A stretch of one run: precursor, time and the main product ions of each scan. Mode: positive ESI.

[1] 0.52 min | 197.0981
m/z:
91.0535 96.0442 97.0471 101.0611 103.0417 106.9910 126.9570 134.0886 134.9395 147.0576 148.0244 150.0376 181.0966 197.0966
relative abundance:
8.4 100.0 10.2 40.0 16.4 8.4 10.2 11.1 10.2 14.7 9.8 13.8 9.3 20.0

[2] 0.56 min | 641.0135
m/z:
164.9174 210.9267 225.0306 309.9553 313.0679 322.0157 325.0201 351.1746 352.9387 372.8839 374.1275 381.9497 399.9626 415.9726 418.9604 422.0415 455.9849 468.9289 471.9714 478.9874 487.1395 504.9942 505.1033 519.0072 523.0332 537.6513 578.4259 582.9702 601.0873 602.0277 622.0143 624.1840 641.0089
relative abundance:
41.5 32.3 46.1 33.8 29.2 43.1 41.5 38.5 32.3 29.2 33.8 24.6 27.7 36.9 35.4 27.7 30.8 24.6 35.4 27.7 40.0 26.1 24.6 36.9 41.5 32.3 35.4 47.7 24.6 100.0 43.1 36.9 75.4

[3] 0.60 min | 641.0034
m/z:
270.0083 277.0491 312.9516 359.3574 379.8131 406.0709 429.9803 444.8491 462.8284 487.1159 517.9914 602.0161 613.1168 617.0404 622.0771 637.9817
relative abundance:
17.9 31.1 26.4 25.5 20.8 18.9 29.2 17.0 17.9 36.8 15.1 100.0 18.9 18.9 16.0 26.4

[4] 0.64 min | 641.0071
m/z:
204.9446 205.9878 244.0567 252.9315 319.0822 320.0103 328.0923 331.9577 334.9839 338.8151 362.1992 386.7551 431.0404 475.9910 490.7910 529.1205 540.0089 542.9949 554.2327 558.5464 581.0456 581.1671 582.0276 602.0283 606.2314 617.9702 623.0170
relative abundance:
18.7 25.2 32.7 20.6 17.8 22.4 19.6 23.4 24.3 23.4 19.6 25.2 20.6 18.7 38.3 20.6 46.7 18.7 15.0 16.8 15.0 25.2 29.0 100.0 17.8 15.9 25.2

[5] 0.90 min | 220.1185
m/z:
85.0628 90.0540 103.0718 173.1335 178.9151 184.0936 192.0022 202.1048 212.9042 214.9525 220.1157
relative abundance:
11.2 18.7 8.0 10.6 8.9 12.1 5.7 23.6 6.6 7.2 100.0

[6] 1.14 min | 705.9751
m/z:
84.0806 84.9130 209.0663 226.9161 317.0400 322.8306 375.9532 392.8356 400.9387 412.9790 435.9962 455.9815 495.9843 518.0039 532.7416 534.7017 541.9948 564.8983 566.9362 600.9449 602.0252 606.8483 622.0225 628.7409 639.6825 644.0081 644.9746 645.0159 669.9773 678.9053 682.8616 683.9862 705.9784
relative abundance:
11.0 5.5 7.9 8.6 11.0 13.0 5.5 6.8 5.5 7.9 11.0 8.9 8.6 7.5 5.5 7.9 6.8 7.2 9.9 7.2 28.4 13.0 5.8 7.2 6.5 100.0 5.8 14.0 10.3 11.6 6.5 5.5 64.1

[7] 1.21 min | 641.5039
m/z:
96.9235 168.0673 214.9963 240.9357 256.9790 266.8702 269.9955 276.9837 330.1973 362.3772 395.0760 428.9015 437.1912 445.2839 449.9060 476.0184 521.9913 525.3039 555.9221 562.0072 581.9894 596.0398 601.2791 601.7909 601.9668 602.0292 612.9210 615.9600 618.0419 618.9017 622.0344
relative abundance:
38.5 44.2 42.3 50.0 46.1 38.5 38.5 50.0 63.5 59.6 48.1 48.1 30.8 32.7 34.6 40.4 36.6 38.5 36.6 48.1 36.6 42.3 48.1 34.6 50.0 100.0 44.2 44.2 32.7 53.9 57.7

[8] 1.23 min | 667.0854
m/z:
222.8985 230.9569 247.9656 296.9587 308.9953 311.9488 330.9347 351.9580 352.1306 406.3582 429.8575 437.0031 475.9961 556.1635 557.8670 564.0009 564.9507 587.2669 602.0237 604.7877 622.0282 623.0295
relative abundance:
5.2 10.8 6.8 5.2 5.5 15.1 6.2 8.0 5.8 10.5 5.8 6.2 9.8 4.9 6.8 5.8 5.2 5.2 6.8 6.2 100.0 17.2

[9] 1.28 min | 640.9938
m/z:
204.9763 242.0312 272.9379 334.9249 377.0818 391.9660 403.1576 414.0796 479.9862 527.9957 534.9578 561.9781 562.0074 575.3932 582.0214 588.8209 602.0194 603.0182 622.0192 641.0001
relative abundance:
25.3 42.3 31.0 31.0 38.0 22.5 26.8 62.0 25.3 29.6 29.6 29.6 39.4 33.8 70.4 31.0 90.1 33.8 25.3 100.0

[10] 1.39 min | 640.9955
m/z:
154.0845 248.9785 308.8723 329.9467 334.9286 367.2380 371.9655 382.9732 389.7988 410.8249 416.0464 454.9488 494.0758 520.0019 538.8494 542.0441 547.1914 582.0047 586.2661 587.4469 596.9656 601.9761 602.0258 609.2993 640.9941
relative abundance:
13.8 19.0 13.8 24.1 21.6 19.8 15.5 22.4 13.8 25.9 28.4 31.0 13.8 25.0 13.8 14.7 15.5 18.1 13.8 14.7 17.2 18.1 100.0 13.8 94.8

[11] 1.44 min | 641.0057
m/z:
185.9424 238.9219 248.9162 250.9329 257.0154 399.9157 429.0097 475.9971 494.8776 532.9251 535.1473 555.2027 558.8530 560.0319 562.0254 570.1647 580.7858 582.0172 602.0340 640.9986
relative abundance:
9.8 12.1 10.7 10.2 8.4 13.5 9.8 10.2 7.9 12.1 8.8 21.4 7.9 8.4 10.2 8.4 11.6 19.1 14.4 100.0

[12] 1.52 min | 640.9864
m/z:
156.9245 225.0482 233.0850 246.9213 247.9282 248.9806 289.0029 307.9593 332.9340 336.8916 339.2189 363.8553 370.8909 404.0397 433.8094 450.8002 481.9812 486.8853 518.0013 533.9922 537.1129 538.0073 556.8041 594.8669 602.0219 603.0228 622.0303 623.0251 627.0062 638.9700
relative abundance:
38.1 44.5 33.3 30.1 36.5 31.8 42.8 30.1 38.1 25.4 36.5 28.6 30.1 30.1 34.9 34.9 25.4 25.4 28.6 30.1 25.4 63.5 28.6 30.1 100.0 30.1 30.1 44.5 31.8 31.8

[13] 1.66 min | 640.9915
m/z:
244.9027 246.9292 289.9761 392.9275 393.1152 409.0568 429.7180 475.0166 489.0847 500.2332 509.7863 517.9927 542.0110 563.0217 570.0510 581.9163 601.9180 602.0262 603.0215 603.0959 621.1403 622.7783 627.3061 640.9999
relative abundance:
12.5 9.8 11.4 13.0 13.0 9.2 8.7 15.2 9.2 9.2 11.4 11.4 11.4 9.2 9.8 10.9 8.7 52.2 21.7 14.7 8.7 9.2 16.8 100.0

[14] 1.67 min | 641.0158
m/z:
168.0291 266.8951 292.9053 307.7239 309.9537 321.0787 354.9764 373.9760 380.8432 405.2043 413.8688 413.9759 455.9519 457.9827 469.9408 480.0140 490.7085 501.9985 508.7221 521.9940 526.9901 529.9310 539.9661 562.0034 593.2548 599.9676 600.9553 601.9762 602.0213 602.2634 603.0187 605.0084 631.9390
relative abundance:
30.8 30.8 35.9 28.2 26.9 24.4 24.4 24.4 30.8 30.8 39.7 24.4 26.9 38.5 20.5 25.6 26.9 20.5 29.5 39.7 32.1 21.8 32.1 57.7 30.8 24.4 24.4 38.5 100.0 30.8 55.1 25.6 20.5

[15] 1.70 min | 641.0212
m/z:
238.0842 247.9286 267.9436 328.8434 348.8219 371.9698 373.9589 379.9805 393.9812 435.9826 442.7025 455.9945 457.9718 470.9092 477.9854 478.0737 497.2654 512.8693 521.0490 538.8889 539.9648 544.7913 554.9182 560.1743 561.0167 574.9957 581.2736 582.0014 583.0381 602.0248 603.7177 617.9609 623.0333 636.1138 637.9808 638.9815
relative abundance:
26.0 20.5 14.2 21.3 12.6 19.7 36.2 15.7 15.7 18.1 18.1 19.7 15.7 14.2 17.3 17.3 14.2 26.8 14.2 22.0 22.0 12.6 20.5 21.3 18.1 26.8 29.1 30.7 20.5 100.0 19.7 17.3 13.4 13.4 15.0 12.6

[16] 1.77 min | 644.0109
m/z:
149.9498 225.0529 255.9324 269.9707 287.9479 288.0110 328.0125 330.9961 336.9146 360.9659 373.3418 383.0279 395.0910 401.9175 407.0944 414.9719 437.4582 443.1468 453.9996 456.9001 466.6596 518.0125 553.6945 564.2164 580.9201 582.0035 596.7685 599.5897 602.0228 609.1819 616.9416 641.0028 641.2259 641.5238 641.6456 644.0131
relative abundance:
3.2 3.3 2.3 2.3 2.2 2.8 5.0 3.8 2.9 2.3 2.3 4.7 3.4 2.8 3.2 2.6 4.5 2.5 2.0 2.2 5.0 3.9 4.6 3.9 4.0 2.3 2.1 2.1 19.7 2.0 2.3 14.1 2.9 9.5 2.0 100.0

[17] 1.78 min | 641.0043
m/z:
218.8679 230.9843 244.9200 267.2005 289.1229 308.9594 311.9467 329.9548 332.9391 353.9463 371.9709 375.9557 426.9399 437.8702 442.8635 449.1212 482.1134 506.7709 507.1907 509.0816 511.0997 513.8521 517.8671 521.9963 522.7943 523.7869 523.8705 538.0084 542.0000 544.0682 581.9976 602.0193 603.0279 637.9799 638.1605 640.9973
relative abundance:
11.3 13.7 12.5 20.8 16.1 16.7 11.3 17.3 11.3 17.3 10.7 13.1 12.5 12.5 12.5 20.2 14.9 10.7 11.9 11.9 13.1 14.9 13.1 14.3 12.5 11.3 16.1 10.7 15.5 13.7 17.3 59.5 28.0 13.7 11.3 100.0

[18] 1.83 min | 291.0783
m/z:
109.0669 114.9954 130.0480 165.0513 174.0551 175.1003 177.0431 195.0500 203.0461 205.0524 207.0520 208.1435 210.9166 219.0295 219.0513 221.0382 221.0692 222.0298 228.2001 231.0939 239.0850 243.1258 245.9675 246.0600 248.8888 250.1245 252.0891 253.9850 264.9042 268.7895 273.0949 289.0911 291.0817
relative abundance:
10.7 6.5 9.9 5.5 5.2 9.1 8.3 9.4 6.5 6.2 6.0 6.2 7.6 5.2 5.5 4.4 5.7 8.1 8.9 12.2 8.1 9.4 6.0 5.2 7.0 7.0 7.8 6.5 9.9 5.5 6.0 100.0 85.7

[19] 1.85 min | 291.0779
m/z:
85.1016 132.0597 159.0248 163.0317 178.9715 181.0381 195.0508 203.0631 207.0481 214.9498 221.0706 225.1022 226.1067 228.0556 228.1168 229.0121 231.0880 236.0148 246.9742 249.0310 250.1250 261.1240 265.0936 271.0849 274.0960 289.0886 291.0813
relative abundance:
5.4 7.5 4.3 5.4 6.1 4.8 8.8 5.2 5.4 5.2 5.4 5.2 9.3 5.2 5.0 7.5 6.8 6.6 4.1 7.7 3.6 6.6 11.1 6.3 9.3 100.0 92.5

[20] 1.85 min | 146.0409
m/z:
109.9966 121.9628 122.0198 126.0433 127.0352 133.0318 134.8786 135.0478 146.0382
relative abundance:
17.2 14.2 18.3 100.0 15.4 29.0 10.1 56.2 89.4

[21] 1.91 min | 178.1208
m/z:
91.0537 119.0498 158.9996 163.1098 174.9871 178.1221
relative abundance:
16.2 18.4 8.1 6.6 6.6 100.0

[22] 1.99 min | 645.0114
m/z:
190.0107 213.0564 217.1134 276.9817 309.9885 362.1023 396.9653 430.9608 448.8453 489.9962 552.2418 587.1148 603.0306 615.9778 622.0176 633.7545 638.9998 641.5033 643.0089 643.1798 645.0093
relative abundance:
19.1 26.9 20.0 14.8 16.5 18.3 23.5 20.0 17.4 24.3 27.8 16.5 30.4 20.9 15.6 20.9 17.4 91.3 15.6 25.2 100.0

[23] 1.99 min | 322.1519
m/z:
87.0421 128.9048 136.0728 178.0240 179.0322 182.0770 200.9752 205.0578 248.1484 255.0801 263.0977 273.0532 276.8857 278.0729 282.1032 298.9166 300.0461 301.0393 303.1410 303.2949 304.1425 305.1562 322.1516
relative abundance:
5.1 5.4 3.4 5.4 3.6 4.1 3.3 3.1 5.2 3.9 3.4 3.3 4.3 6.1 5.6 3.1 3.1 4.6 100.0 3.1 16.0 3.6 30.3

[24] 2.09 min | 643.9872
m/z:
133.1032 170.0829 187.9640 207.0470 225.0224 251.0793 262.1264 324.1161 329.0300 338.8648 349.0903 414.0177 423.1017 427.0184 475.9968 477.1568 489.1253 489.9476 491.2023 517.9949 520.1807 543.0345 546.1061 554.0927 559.1380 582.0224 601.9222 602.0268 603.2114 612.7500 624.2097 636.2225 637.9840 640.9999 641.0775 642.0181
relative abundance:
21.1 21.1 21.1 28.9 16.7 21.1 22.8 30.7 18.4 21.1 18.4 27.2 17.5 39.5 32.4 16.7 20.2 21.1 18.4 25.4 18.4 16.7 23.7 20.2 18.4 18.4 21.9 85.1 21.9 28.1 22.8 21.1 28.1 100.0 26.3 19.3

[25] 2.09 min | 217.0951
m/z:
130.1202 133.9246 145.0807 151.9328 162.0157 170.0956 182.1528 186.9304 215.1422
relative abundance:
60.0 40.0 72.5 72.5 87.5 60.0 100.0 52.5 65.0

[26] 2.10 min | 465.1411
m/z:
104.9939 179.0105 202.0115 209.9398 257.0400 279.8640 283.1162 285.1360 289.9882 299.1703 303.1805 309.9515 315.1351 323.0200 329.9989 340.9820 341.2397 349.1025 352.0632 369.1178 374.1573 382.1302 384.1180 385.1494 399.8045 404.0507 407.2379 412.8996 415.1389 463.1277 463.1584 465.1367
relative abundance:
6.4 8.5 6.4 4.1 5.2 7.0 4.4 6.7 5.2 8.0 7.2 7.0 8.2 4.4 5.4 8.8 4.9 5.7 6.7 9.5 7.2 8.0 5.9 10.6 4.6 7.5 6.2 6.2 6.7 8.2 4.9 100.0

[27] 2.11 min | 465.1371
m/z:
183.0283 191.0245 191.0976 192.0705 223.2032 245.0667 248.0468 251.0873 256.0622 257.0904 281.0594 283.0459 305.0255 313.2074 336.1050 357.1028 365.0841 368.8263 383.2097 383.2829 385.1386 398.1476 403.1288 432.0094 450.1648 463.3995 465.1400
relative abundance:
4.7 7.3 5.9 7.0 7.3 5.6 4.7 5.3 6.4 6.1 5.9 10.1 5.9 6.1 5.9 6.1 5.0 5.9 7.0 12.3 10.3 5.9 9.2 7.8 6.1 6.4 100.0

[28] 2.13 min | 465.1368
m/z:
83.0456 161.0483 191.0715 204.0701 248.9903 288.1468 320.1417 325.9242 327.1573 371.1103 371.1779 383.2753 405.2093 408.0392 413.1286 421.0547 421.2197 462.1677 463.0488 465.1395
relative abundance:
10.9 15.1 5.9 6.2 10.9 7.2 5.3 11.5 11.5 7.2 11.8 8.6 8.9 6.9 7.2 8.6 6.6 7.6 8.9 100.0

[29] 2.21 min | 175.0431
m/z:
87.0481 106.9929 132.0841 142.0394 146.0405 155.0434 155.8831 156.9559 159.0300 160.9820 163.0260 175.0446
relative abundance:
5.0 6.2 4.5 12.8 7.0 16.1 5.6 4.5 3.3 4.3 4.5 100.0

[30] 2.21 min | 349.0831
m/z:
84.0429 107.0839 124.9923 156.9967 159.0359 161.0088 177.0442 179.0016 189.0404 195.0564 209.0063 212.0641 214.0895 221.0564 229.1219 231.8491 231.9760 239.0821 248.0321 251.0722 255.0902 271.0989 271.9292 273.0040 281.0730 287.0801 290.9720 291.0747 310.8675 330.2425 333.0574 338.6879 339.1317 347.1309 347.1654 349.0823
relative abundance:
7.7 10.5 11.5 6.2 10.2 7.7 17.0 8.7 10.2 6.8 6.5 8.4 7.4 9.6 8.4 9.0 8.1 7.4 9.6 9.0 9.9 11.8 6.5 9.6 13.9 6.5 9.0 6.5 6.2 8.4 5.9 12.7 7.1 9.3 20.4 100.0

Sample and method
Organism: Homo sapiens
Instrument: maXis impact HD
Run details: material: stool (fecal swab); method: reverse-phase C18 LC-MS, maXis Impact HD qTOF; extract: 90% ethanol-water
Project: American Gut Phase 1 - Metabolomics
MassIVE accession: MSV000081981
